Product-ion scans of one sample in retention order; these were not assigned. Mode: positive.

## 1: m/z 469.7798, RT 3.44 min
89.060 / 100%
133.086 / 98%
177.113 / 60%
188.103 / 20%
210.118 / 21%
221.140 / 42%
232.130 / 23%
450.282 / 21%
458.793 / 21%
461.269 / 33%

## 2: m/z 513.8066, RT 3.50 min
89.061 / 100%
133.086 / 95%
177.113 / 53%
188.105 / 22%
210.118 / 38%
276.158 / 24%
503.319 / 22%
505.294 / 70%
505.796 / 27%
513.799 / 24%

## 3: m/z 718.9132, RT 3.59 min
89.061 / 92%
133.086 / 93%
177.113 / 73%
437.241 / 42%
707.924 / 51%
708.423 / 39%
710.405 / 48%
710.896 / 64%
716.942 / 39%
718.912 / 100%

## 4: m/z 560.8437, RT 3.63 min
80.056 / 14%
87.045 / 20%
89.060 / 73%
131.070 / 14%
133.086 / 100%
175.094 / 11%
177.114 / 57%
199.126 / 31%
221.139 / 42%
265.166 / 16%

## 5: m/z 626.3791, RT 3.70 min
89.061 / 21%
133.087 / 34%
177.113 / 28%
221.140 / 13%
245.939 / 7%
622.029 / 7%
623.032 / 100%
623.870 / 9%
624.036 / 28%
624.375 / 8%

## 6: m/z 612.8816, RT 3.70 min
89.060 / 100%
131.072 / 29%
133.086 / 98%
177.112 / 49%
221.140 / 45%
344.180 / 23%
468.251 / 44%
593.328 / 32%
611.337 / 55%
612.885 / 29%

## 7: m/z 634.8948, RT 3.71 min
89.060 / 66%
103.038 / 13%
133.086 / 100%
177.113 / 58%
221.138 / 25%
243.154 / 21%
276.157 / 13%
626.372 / 14%
633.341 / 42%
634.894 / 17%

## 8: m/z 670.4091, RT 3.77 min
89.061 / 86%
124.083 / 20%
133.087 / 100%
155.098 / 23%
177.109 / 37%
221.139 / 24%
243.152 / 26%
265.172 / 23%
667.897 / 30%
668.906 / 22%

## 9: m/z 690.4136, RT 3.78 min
89.061 / 100%
117.093 / 27%
133.088 / 100%
177.113 / 70%
221.137 / 42%
678.920 / 38%
679.423 / 35%
687.434 / 51%
687.934 / 47%
690.418 / 75%

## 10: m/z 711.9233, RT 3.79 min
89.060 / 48%
133.087 / 43%
144.078 / 15%
177.112 / 17%
700.940 / 14%
701.438 / 12%
703.405 / 15%
709.448 / 56%
709.956 / 46%
711.923 / 100%

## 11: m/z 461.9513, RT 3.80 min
80.055 / 15%
89.061 / 49%
90.063 / 19%
102.070 / 24%
124.082 / 33%
133.087 / 100%
155.097 / 14%
168.107 / 14%
177.113 / 41%
221.140 / 24%

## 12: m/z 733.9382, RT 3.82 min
89.060 / 38%
133.085 / 74%
144.079 / 13%
177.115 / 36%
722.947 / 31%
723.456 / 15%
725.932 / 14%
731.460 / 70%
731.955 / 38%
733.937 / 100%

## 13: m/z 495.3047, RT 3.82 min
89.060 / 100%
133.086 / 55%
144.078 / 19%
166.090 / 16%
177.113 / 53%
188.104 / 25%
210.118 / 13%
221.141 / 31%
232.130 / 13%
254.149 / 16%

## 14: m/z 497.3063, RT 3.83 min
89.061 / 93%
124.081 / 23%
133.086 / 100%
155.099 / 29%
166.092 / 27%
177.114 / 51%
188.103 / 25%
221.139 / 41%
232.130 / 20%
243.153 / 24%

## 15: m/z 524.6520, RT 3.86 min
89.060 / 100%
133.085 / 44%
155.095 / 18%
166.090 / 37%
177.111 / 78%
188.104 / 38%
221.140 / 49%
232.125 / 16%
298.178 / 17%
518.981 / 16%

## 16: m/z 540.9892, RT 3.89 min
87.043 / 12%
89.060 / 62%
133.086 / 100%
166.092 / 17%
177.113 / 42%
188.103 / 19%
210.117 / 14%
221.138 / 26%
232.131 / 21%
265.161 / 13%

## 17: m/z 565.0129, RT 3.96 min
87.045 / 16%
89.060 / 64%
102.068 / 32%
124.083 / 17%
133.086 / 100%
146.094 / 18%
155.099 / 14%
177.113 / 61%
221.143 / 23%
265.165 / 15%

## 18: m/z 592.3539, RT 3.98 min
80.056 / 18%
87.045 / 33%
89.061 / 99%
133.085 / 100%
155.099 / 20%
177.113 / 59%
199.124 / 20%
221.140 / 40%
243.151 / 21%
265.169 / 22%

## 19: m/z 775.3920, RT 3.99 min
280.136 / 39%
286.144 / 70%
303.171 / 100%
344.176 / 28%
345.182 / 37%
395.236 / 49%
411.230 / 94%
483.212 / 40%
595.354 / 45%
775.403 / 30%

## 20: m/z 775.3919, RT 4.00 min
270.151 / 22%
286.141 / 58%
296.128 / 19%
303.172 / 100%
395.236 / 45%
411.232 / 56%
421.217 / 24%
483.210 / 20%
595.356 / 22%
775.401 / 25%

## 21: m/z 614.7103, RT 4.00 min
89.062 / 77%
117.090 / 19%
124.084 / 21%
133.088 / 100%
146.095 / 21%
166.092 / 20%
177.112 / 53%
232.127 / 28%
265.166 / 21%
612.366 / 43%

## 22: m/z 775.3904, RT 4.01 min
286.145 / 58%
296.129 / 45%
303.172 / 100%
304.172 / 45%
411.228 / 74%
412.232 / 34%
421.214 / 43%
470.267 / 31%
595.349 / 32%
775.395 / 76%

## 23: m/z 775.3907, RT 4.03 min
226.121 / 32%
286.146 / 82%
296.130 / 68%
303.171 / 59%
345.186 / 36%
411.225 / 100%
421.214 / 32%
470.266 / 39%
595.353 / 33%
775.398 / 53%

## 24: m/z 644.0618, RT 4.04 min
87.047 / 36%
89.061 / 51%
102.068 / 23%
118.100 / 23%
133.086 / 100%
146.092 / 28%
155.098 / 21%
177.115 / 61%
221.140 / 31%
243.154 / 22%

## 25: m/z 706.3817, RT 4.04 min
180.104 / 28%
245.128 / 14%
321.166 / 12%
383.195 / 16%
537.302 / 20%
601.343 / 11%
662.394 / 86%
663.394 / 40%
664.403 / 14%
706.384 / 100%

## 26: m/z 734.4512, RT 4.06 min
89.061 / 30%
215.127 / 48%
216.137 / 19%
259.150 / 29%
303.174 / 16%
325.156 / 13%
433.237 / 13%
673.339 / 15%
731.428 / 15%
734.452 / 100%

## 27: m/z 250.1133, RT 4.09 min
142.072 / 8%
165.026 / 8%
182.051 / 53%
183.056 / 12%
190.127 / 11%
194.054 / 15%
194.084 / 8%
237.102 / 7%
238.036 / 8%
250.110 / 100%

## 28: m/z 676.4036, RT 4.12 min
89.063 / 18%
160.078 / 16%
210.123 / 12%
261.166 / 14%
350.134 / 12%
386.236 / 24%
549.163 / 11%
595.347 / 20%
673.362 / 17%
676.406 / 100%

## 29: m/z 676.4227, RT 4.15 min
183.063 / 44%
261.159 / 52%
347.188 / 46%
385.169 / 45%
386.251 / 100%
387.250 / 42%
413.106 / 44%
426.248 / 55%
551.333 / 64%
674.356 / 52%

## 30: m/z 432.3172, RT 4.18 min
146.024 / 13%
184.124 / 8%
293.203 / 12%
294.222 / 11%
371.257 / 9%
413.314 / 9%
414.338 / 27%
415.239 / 14%
430.223 / 9%
432.316 / 100%

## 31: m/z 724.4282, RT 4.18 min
177.111 / 31%
259.163 / 14%
265.163 / 14%
275.167 / 14%
294.191 / 14%
373.335 / 14%
418.233 / 14%
595.337 / 25%
722.354 / 16%
724.430 / 100%

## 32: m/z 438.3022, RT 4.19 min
138.091 / 7%
144.046 / 8%
168.096 / 9%
182.084 / 13%
333.172 / 9%
410.228 / 7%
420.286 / 9%
421.300 / 7%
436.226 / 8%
438.301 / 100%

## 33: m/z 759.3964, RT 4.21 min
210.129 / 47%
268.137 / 28%
270.148 / 93%
280.132 / 71%
303.167 / 87%
342.133 / 26%
345.184 / 35%
395.234 / 100%
470.272 / 27%
595.348 / 47%

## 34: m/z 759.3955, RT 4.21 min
210.127 / 27%
270.151 / 65%
280.134 / 64%
303.169 / 74%
345.182 / 32%
346.183 / 23%
395.234 / 100%
405.222 / 26%
595.351 / 35%
759.401 / 55%

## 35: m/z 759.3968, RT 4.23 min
210.128 / 39%
270.149 / 63%
280.135 / 73%
303.172 / 90%
345.180 / 30%
395.234 / 99%
405.215 / 29%
467.218 / 32%
595.352 / 45%
759.396 / 100%

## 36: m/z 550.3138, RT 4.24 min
123.118 / 16%
133.090 / 19%
299.176 / 88%
300.185 / 100%
411.251 / 50%
425.264 / 31%
426.274 / 20%
506.330 / 44%
547.279 / 16%
548.357 / 20%

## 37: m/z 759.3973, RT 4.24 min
270.151 / 65%
280.134 / 67%
303.171 / 99%
345.183 / 31%
395.232 / 100%
405.220 / 30%
467.221 / 37%
470.266 / 39%
595.348 / 52%
759.399 / 65%

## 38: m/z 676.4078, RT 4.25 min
243.090 / 11%
259.149 / 9%
305.108 / 10%
352.204 / 10%
373.687 / 14%
454.117 / 9%
551.322 / 14%
621.918 / 10%
674.365 / 9%
676.410 / 100%

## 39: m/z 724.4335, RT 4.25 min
206.088 / 13%
261.153 / 15%
275.181 / 25%
297.183 / 14%
470.282 / 21%
595.355 / 19%
607.172 / 14%
717.417 / 16%
722.389 / 20%
724.429 / 100%

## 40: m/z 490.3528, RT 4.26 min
141.068 / 13%
189.173 / 11%
271.208 / 13%
297.238 / 13%
383.284 / 22%
385.246 / 12%
428.308 / 20%
473.353 / 17%
488.260 / 12%
490.351 / 100%

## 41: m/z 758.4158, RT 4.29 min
126.093 / 20%
270.149 / 75%
280.135 / 96%
303.172 / 71%
305.179 / 23%
395.233 / 100%
470.262 / 28%
595.350 / 38%
596.348 / 25%
758.415 / 35%

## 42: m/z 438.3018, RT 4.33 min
119.083 / 6%
175.110 / 4%
273.142 / 5%
276.136 / 5%
323.224 / 8%
364.162 / 5%
377.162 / 5%
377.184 / 5%
392.190 / 6%
438.301 / 100%

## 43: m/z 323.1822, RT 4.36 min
82.066 / 7%
132.992 / 7%
197.031 / 9%
229.125 / 7%
235.982 / 7%
248.157 / 7%
264.145 / 7%
298.042 / 7%
305.116 / 8%
323.181 / 100%

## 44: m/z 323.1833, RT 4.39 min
93.094 / 12%
115.054 / 8%
160.105 / 10%
222.138 / 9%
274.146 / 8%
300.065 / 10%
303.195 / 9%
305.214 / 9%
321.154 / 8%
323.184 / 100%

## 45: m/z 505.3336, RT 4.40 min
169.106 / 9%
175.154 / 9%
214.176 / 6%
393.753 / 6%
489.360 / 8%
502.341 / 7%
502.802 / 6%
503.258 / 6%
503.331 / 15%
505.335 / 100%

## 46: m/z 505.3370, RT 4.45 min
274.168 / 2%
291.687 / 2%
485.268 / 2%
488.360 / 2%
502.293 / 2%
502.361 / 2%
503.223 / 2%
503.280 / 2%
503.317 / 3%
505.336 / 100%

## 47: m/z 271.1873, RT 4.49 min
109.014 / 37%
120.081 / 32%
148.040 / 33%
160.090 / 33%
193.155 / 42%
196.771 / 42%
241.018 / 35%
247.101 / 42%
255.161 / 100%
269.137 / 37%

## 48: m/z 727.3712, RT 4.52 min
312.120 / 24%
343.163 / 19%
417.179 / 33%
459.194 / 21%
469.265 / 19%
477.204 / 66%
478.210 / 32%
602.287 / 100%
603.294 / 31%
727.369 / 98%

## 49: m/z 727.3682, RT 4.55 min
417.189 / 15%
459.193 / 31%
477.207 / 19%
482.241 / 16%
584.290 / 22%
602.285 / 96%
603.288 / 36%
711.397 / 13%
725.353 / 13%
727.368 / 100%

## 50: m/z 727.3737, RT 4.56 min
357.155 / 14%
417.182 / 34%
459.191 / 50%
477.204 / 62%
478.207 / 22%
584.277 / 25%
585.272 / 16%
602.288 / 51%
603.292 / 18%
727.375 / 100%

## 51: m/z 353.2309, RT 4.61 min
150.030 / 5%
156.188 / 6%
174.128 / 5%
222.108 / 5%
253.094 / 5%
326.860 / 5%
335.222 / 8%
336.247 / 6%
337.202 / 5%
353.231 / 100%

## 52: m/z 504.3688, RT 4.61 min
84.083 / 9%
88.041 / 14%
130.087 / 100%
130.130 / 7%
131.093 / 12%
336.265 / 8%
372.208 / 7%
390.140 / 7%
502.339 / 13%
504.366 / 71%

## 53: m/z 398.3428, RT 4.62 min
398.173 / 1%
398.343 / 100%

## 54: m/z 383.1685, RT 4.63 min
93.070 / 12%
147.080 / 11%
203.069 / 10%
228.102 / 9%
321.161 / 10%
323.147 / 15%
360.888 / 10%
381.174 / 9%
381.246 / 12%
383.167 / 100%

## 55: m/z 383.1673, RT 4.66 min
121.101 / 14%
122.105 / 7%
139.114 / 5%
279.129 / 5%
323.151 / 12%
324.143 / 5%
363.299 / 5%
367.225 / 7%
381.189 / 22%
383.170 / 100%

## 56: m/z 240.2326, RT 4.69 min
95.012 / 3%
95.082 / 9%
99.083 / 5%
121.076 / 5%
125.099 / 3%
133.085 / 6%
183.172 / 6%
186.220 / 5%
200.877 / 6%
240.231 / 100%

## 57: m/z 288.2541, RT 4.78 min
88.078 / 13%
102.055 / 7%
109.100 / 6%
123.078 / 6%
129.101 / 6%
209.040 / 8%
242.243 / 8%
249.114 / 7%
270.253 / 8%
288.252 / 100%

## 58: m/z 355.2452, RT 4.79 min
81.070 / 6%
93.072 / 8%
121.102 / 11%
246.082 / 6%
271.239 / 6%
293.219 / 6%
336.216 / 7%
337.199 / 9%
353.227 / 12%
355.245 / 100%

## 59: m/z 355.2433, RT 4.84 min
91.054 / 73%
135.112 / 91%
193.048 / 68%
194.770 / 100%
259.188 / 100%
297.294 / 73%
317.209 / 100%
319.248 / 70%
335.223 / 84%
353.219 / 73%

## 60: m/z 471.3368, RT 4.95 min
89.060 / 2%
133.087 / 4%
147.114 / 1%
171.139 / 100%
172.143 / 8%
215.174 / 1%
409.190 / 1%
453.308 / 13%
454.306 / 5%
469.206 / 6%

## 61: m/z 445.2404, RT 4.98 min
105.071 / 5%
139.109 / 7%
161.134 / 6%
286.202 / 6%
429.307 / 19%
430.299 / 6%
442.309 / 14%
443.292 / 10%
443.328 / 5%
445.239 / 100%

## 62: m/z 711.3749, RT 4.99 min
343.166 / 28%
401.182 / 31%
443.197 / 43%
444.196 / 20%
461.210 / 63%
568.287 / 26%
569.279 / 20%
586.294 / 100%
587.290 / 33%
711.373 / 87%

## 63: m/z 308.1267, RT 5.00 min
83.084 / 8%
95.051 / 6%
133.105 / 8%
160.128 / 11%
192.152 / 10%
236.199 / 7%
240.095 / 8%
265.176 / 8%
274.212 / 8%
308.123 / 100%

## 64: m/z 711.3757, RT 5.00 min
343.166 / 14%
384.184 / 10%
401.189 / 35%
443.200 / 24%
461.209 / 61%
462.221 / 17%
568.279 / 23%
586.293 / 64%
587.297 / 35%
711.375 / 100%

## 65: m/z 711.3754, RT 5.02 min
133.084 / 14%
401.188 / 35%
443.201 / 18%
459.193 / 13%
461.209 / 49%
568.285 / 35%
570.284 / 12%
586.294 / 100%
587.298 / 33%
711.378 / 75%

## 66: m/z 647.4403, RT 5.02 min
89.061 / 6%
133.086 / 7%
171.139 / 100%
172.142 / 11%
177.110 / 3%
215.164 / 1%
629.407 / 11%
630.412 / 5%
644.006 / 2%
647.441 / 21%

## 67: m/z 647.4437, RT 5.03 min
89.060 / 4%
133.086 / 7%
171.139 / 100%
172.143 / 13%
173.142 / 2%
177.111 / 3%
303.214 / 2%
629.411 / 12%
630.413 / 6%
647.442 / 27%

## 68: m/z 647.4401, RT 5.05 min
89.061 / 8%
133.085 / 8%
171.139 / 100%
172.143 / 12%
177.113 / 3%
215.166 / 2%
221.142 / 1%
629.411 / 12%
630.417 / 3%
647.444 / 18%

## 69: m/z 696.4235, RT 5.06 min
171.143 / 4%
172.140 / 3%
173.140 / 2%
241.191 / 2%
437.221 / 2%
551.301 / 4%
552.307 / 2%
696.422 / 100%

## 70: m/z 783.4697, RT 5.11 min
171.138 / 5%
172.143 / 8%
355.261 / 7%
373.273 / 7%
391.286 / 8%
639.367 / 4%
779.520 / 9%
780.527 / 5%
781.408 / 5%
783.470 / 100%

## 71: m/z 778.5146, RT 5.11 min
89.057 / 10%
133.084 / 11%
171.139 / 100%
172.146 / 19%
355.265 / 9%
373.272 / 14%
391.284 / 17%
631.411 / 8%
757.469 / 7%
778.512 / 71%

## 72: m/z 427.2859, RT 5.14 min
133.103 / 19%
171.139 / 26%
172.148 / 21%
285.182 / 20%
285.240 / 46%
382.336 / 20%
409.274 / 35%
424.312 / 21%
425.325 / 46%
427.289 / 100%

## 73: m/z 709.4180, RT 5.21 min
280.260 / 7%
293.212 / 4%
316.287 / 8%
325.251 / 4%
373.276 / 4%
411.252 / 100%
412.252 / 35%
413.263 / 12%
627.372 / 4%
707.364 / 4%

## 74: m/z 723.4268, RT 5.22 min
301.227 / 2%
335.223 / 3%
336.222 / 2%
337.238 / 2%
372.262 / 2%
373.277 / 4%
405.173 / 2%
411.251 / 100%
412.258 / 30%
413.262 / 12%

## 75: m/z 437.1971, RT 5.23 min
191.013 / 9%
199.155 / 12%
250.122 / 10%
315.062 / 8%
391.093 / 8%
399.221 / 10%
399.311 / 10%
407.125 / 12%
408.111 / 9%
437.191 / 100%

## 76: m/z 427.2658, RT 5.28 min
95.086 / 6%
173.023 / 6%
216.063 / 5%
285.245 / 100%
286.250 / 18%
365.204 / 10%
408.255 / 25%
424.323 / 7%
425.325 / 10%
427.263 / 9%

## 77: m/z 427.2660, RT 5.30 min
216.066 / 11%
254.246 / 8%
282.119 / 5%
285.242 / 100%
286.247 / 34%
287.255 / 7%
365.214 / 7%
408.251 / 22%
424.328 / 10%
425.325 / 13%

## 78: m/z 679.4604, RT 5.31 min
129.075 / 3%
323.130 / 3%
333.161 / 3%
335.163 / 6%
520.813 / 4%
526.747 / 3%
564.258 / 3%
677.293 / 4%
677.409 / 9%
679.463 / 100%

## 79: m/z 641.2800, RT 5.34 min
117.070 / 17%
130.081 / 15%
199.152 / 16%
313.275 / 15%
519.253 / 24%
579.272 / 32%
580.276 / 16%
581.255 / 26%
639.296 / 100%
641.280 / 93%

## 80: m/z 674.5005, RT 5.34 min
117.092 / 100%
131.073 / 56%
145.106 / 57%
180.097 / 61%
189.105 / 49%
233.174 / 49%
255.181 / 57%
324.143 / 49%
333.163 / 60%
623.889 / 65%

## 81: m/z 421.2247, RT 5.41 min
133.105 / 8%
163.992 / 8%
187.153 / 8%
272.115 / 7%
305.174 / 7%
341.265 / 100%
342.269 / 19%
351.153 / 10%
419.250 / 7%
419.358 / 10%

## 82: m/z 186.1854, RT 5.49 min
85.100 / 4%
140.110 / 6%
167.145 / 5%
179.951 / 8%
181.956 / 4%
186.189 / 100%

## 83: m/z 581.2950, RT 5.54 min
131.083 / 12%
147.117 / 11%
201.166 / 22%
321.205 / 14%
461.259 / 11%
463.234 / 19%
521.271 / 22%
522.273 / 11%
523.256 / 21%
581.291 / 100%

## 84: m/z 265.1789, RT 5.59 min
81.069 / 6%
137.129 / 5%
158.107 / 6%
197.029 / 10%
249.185 / 7%
249.221 / 6%
265.179 / 100%

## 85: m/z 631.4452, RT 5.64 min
89.060 / 6%
133.086 / 7%
177.113 / 3%
199.170 / 100%
200.173 / 10%
243.199 / 1%
463.256 / 2%
613.415 / 16%
614.419 / 4%
631.446 / 16%

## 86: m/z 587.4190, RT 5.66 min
89.060 / 4%
133.086 / 3%
177.113 / 2%
199.170 / 100%
200.174 / 12%
419.226 / 1%
569.390 / 13%
570.388 / 3%
584.277 / 2%
587.421 / 11%

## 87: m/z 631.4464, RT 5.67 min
89.060 / 5%
133.085 / 5%
177.111 / 4%
199.170 / 100%
200.174 / 14%
243.193 / 2%
463.254 / 3%
613.418 / 11%
614.423 / 3%
631.449 / 12%

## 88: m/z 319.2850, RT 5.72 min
85.102 / 11%
89.059 / 24%
96.082 / 8%
120.082 / 100%
151.097 / 14%
151.814 / 9%
166.086 / 71%
195.141 / 7%
199.145 / 7%
270.278 / 11%

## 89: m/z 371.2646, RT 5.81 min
107.089 / 4%
173.098 / 6%
175.113 / 8%
189.130 / 4%
217.160 / 5%
235.169 / 23%
236.178 / 4%
353.243 / 7%
354.305 / 4%
371.259 / 100%

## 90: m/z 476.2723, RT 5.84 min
195.004 / 20%
313.272 / 21%
314.278 / 14%
325.258 / 13%
415.218 / 17%
433.231 / 73%
434.231 / 19%
473.347 / 63%
474.343 / 17%
476.275 / 100%

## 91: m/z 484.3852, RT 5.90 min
89.061 / 53%
133.085 / 42%
177.113 / 24%
327.202 / 59%
328.203 / 11%
339.288 / 10%
340.293 / 33%
467.358 / 100%
468.356 / 20%
484.382 / 81%

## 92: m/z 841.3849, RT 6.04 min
279.216 / 12%
459.254 / 27%
502.290 / 27%
503.290 / 9%
541.271 / 10%
601.294 / 9%
781.358 / 39%
782.361 / 18%
839.414 / 21%
841.381 / 100%

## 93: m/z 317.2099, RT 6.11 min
97.103 / 3%
187.877 / 3%
203.142 / 3%
254.251 / 7%
270.274 / 5%
282.279 / 12%
297.302 / 3%
298.303 / 4%
300.290 / 10%
317.210 / 100%

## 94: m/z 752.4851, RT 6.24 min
89.060 / 4%
133.086 / 6%
177.113 / 3%
227.202 / 4%
551.304 / 4%
749.450 / 19%
749.951 / 18%
750.454 / 9%
750.957 / 3%
752.484 / 100%

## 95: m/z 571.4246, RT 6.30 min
89.060 / 6%
133.087 / 5%
177.113 / 2%
227.201 / 100%
228.205 / 15%
229.208 / 1%
375.199 / 1%
553.395 / 15%
554.399 / 5%
571.425 / 9%

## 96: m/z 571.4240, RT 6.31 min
89.060 / 5%
133.087 / 5%
177.113 / 3%
221.139 / 1%
227.201 / 100%
228.205 / 16%
229.208 / 2%
553.395 / 14%
554.399 / 5%
571.424 / 9%

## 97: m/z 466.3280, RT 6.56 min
127.037 / 9%
205.199 / 12%
206.196 / 9%
294.316 / 71%
295.319 / 17%
405.257 / 12%
407.246 / 14%
463.305 / 58%
464.304 / 41%
466.327 / 100%

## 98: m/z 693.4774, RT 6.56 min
85.098 / 5%
133.087 / 7%
149.135 / 6%
303.234 / 4%
577.334 / 7%
611.465 / 4%
690.465 / 4%
691.372 / 24%
691.443 / 4%
693.475 / 100%

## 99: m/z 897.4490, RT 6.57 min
537.317 / 7%
597.349 / 7%
657.358 / 7%
777.406 / 8%
837.418 / 14%
838.431 / 7%
893.504 / 5%
894.457 / 5%
895.467 / 24%
897.443 / 100%

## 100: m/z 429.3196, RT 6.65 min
133.103 / 2%
161.135 / 2%
165.092 / 5%
296.272 / 2%
324.328 / 14%
325.333 / 4%
410.353 / 2%
413.303 / 2%
427.300 / 2%
429.322 / 100%

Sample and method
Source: Homo sapiens
MS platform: maXis
Study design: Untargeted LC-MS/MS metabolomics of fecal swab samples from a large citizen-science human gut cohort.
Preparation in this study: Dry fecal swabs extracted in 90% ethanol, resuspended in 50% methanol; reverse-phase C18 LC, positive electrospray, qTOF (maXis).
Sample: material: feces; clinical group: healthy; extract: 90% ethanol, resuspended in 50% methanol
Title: AmericanGut3K dataset
Repository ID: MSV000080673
